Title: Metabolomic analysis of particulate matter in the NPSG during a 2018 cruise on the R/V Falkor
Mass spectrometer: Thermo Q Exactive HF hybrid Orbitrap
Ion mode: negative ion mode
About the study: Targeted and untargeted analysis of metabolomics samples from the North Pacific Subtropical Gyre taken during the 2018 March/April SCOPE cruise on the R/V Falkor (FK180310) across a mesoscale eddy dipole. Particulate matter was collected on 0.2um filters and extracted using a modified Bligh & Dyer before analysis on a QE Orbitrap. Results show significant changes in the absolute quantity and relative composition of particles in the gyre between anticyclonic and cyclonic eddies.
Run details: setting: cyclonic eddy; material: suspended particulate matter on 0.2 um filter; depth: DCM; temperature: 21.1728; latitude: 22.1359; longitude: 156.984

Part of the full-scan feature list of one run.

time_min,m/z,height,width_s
8.17,137.035,8.0e4,34
8.19,157.907,4.1e5,51
8.19,169.833,2.7e5,35
8.19,177.837,2.6e5,19
8.19,117.055,8.7e4,7
8.19,150.950,7.8e4,20
8.20,374.869,2.4e5,21
8.20,375.870,1.1e5,8
8.22,76.958,6.3e5,4
8.22,80.011,5.4e5,4
8.22,158.845,5.3e5,4
8.22,134.864,5.3e5,56
8.22,172.957,1.9e5,17
8.22,190.877,1.4e5,9
8.22,83.049,1.3e5,14
8.22,155.071,9.7e4,13
8.22,74.024,9.4e4,5
8.23,60.869,4.7e5,8
8.23,376.867,2.0e5,20
8.25,208.934,6.1e5,35
8.25,108.936,1.4e5,48
8.25,296.892,7.9e4,11
8.25,249.098,7.4e4,12
8.27,178.833,4.8e5,24
8.27,159.905,1.1e5,36
8.27,209.934,8.7e4,14
8.27,270.760,7.4e4,6
8.28,131.035,2.6e5,7
8.28,136.862,2.5e5,44
8.30,173.842,2.8e5,22
8.30,171.831,1.6e5,20
8.30,246.057,1.4e5,66
8.30,336.899,1.3e5,28
8.30,229.108,1.0e5,29
8.30,61.008,9.4e4,10
8.30,60.016,9.3e4,26
8.30,202.073,7.6e4,11
8.31,210.931,2.9e5,24
8.31,140.872,2.4e5,21
8.31,314.906,2.4e5,32
8.31,288.909,9.7e4,31
8.31,206.846,8.7e4,26
8.33,61.001,5.2e5,12
8.33,232.925,1.7e5,47
8.33,121.028,9.8e4,9
8.33,138.066,9.7e4,7
8.34,313.909,1.7e5,26
8.34,226.809,1.0e5,22
8.36,60.870,3.1e5,6
8.36,65.997,2.1e5,9
8.36,61.027,1.5e5,6
8.36,66.009,1.2e5,15
8.36,222.815,8.4e4,9
8.37,330.919,6.0e5,31
8.37,91.029,3.3e5,16
8.37,258.921,3.2e5,38
8.37,84.008,1.3e5,27
8.37,224.812,1.2e5,24
8.37,93.008,1.0e5,19
8.37,184.062,9.9e4,6
8.37,108.019,9.1e4,15
8.37,292.754,8.2e4,12
8.37,156.911,7.0e4,38
8.39,312.909,5.5e5,32
8.40,155.001,2.7e5,47
8.40,332.916,2.5e5,33
8.40,170.913,1.1e5,30
8.40,257.103,8.1e4,39
8.42,331.919,1.5e5,31
8.42,61.036,1.4e5,20
8.42,61.009,9.1e4,18
8.42,208.843,7.9e4,6
8.42,199.954,7.1e4,37
8.43,136.877,6.6e5,44
8.43,60.983,5.2e5,8
8.43,94.956,3.2e5,51
8.43,252.942,2.1e5,37
8.45,140.872,2.3e5,22
8.45,276.932,1.4e5,37
8.45,186.882,1.3e5,20
8.45,227.347,1.1e5,26
8.45,217.072,8.5e4,34
8.45,185.154,8.1e4,18
8.45,234.931,8.0e4,24
8.45,128.034,7.1e4,16
8.47,286.912,1.9e5,30
8.47,311.912,1.6e5,28
8.47,307.140,9.0e4,42
8.48,329.923,1.4e5,31
8.48,61.027,1.3e5,16
8.51,257.925,9.9e4,29
8.53,60.869,2.6e5,6
8.53,187.097,1.8e5,40
8.53,61.017,1.1e5,6
8.53,273.099,7.8e4,20
8.53,172.028,7.5e4,7
8.53,116.024,7.4e4,18
8.54,131.035,1.8e5,8
8.54,61.005,7.9e4,19
8.54,291.067,7.7e4,19
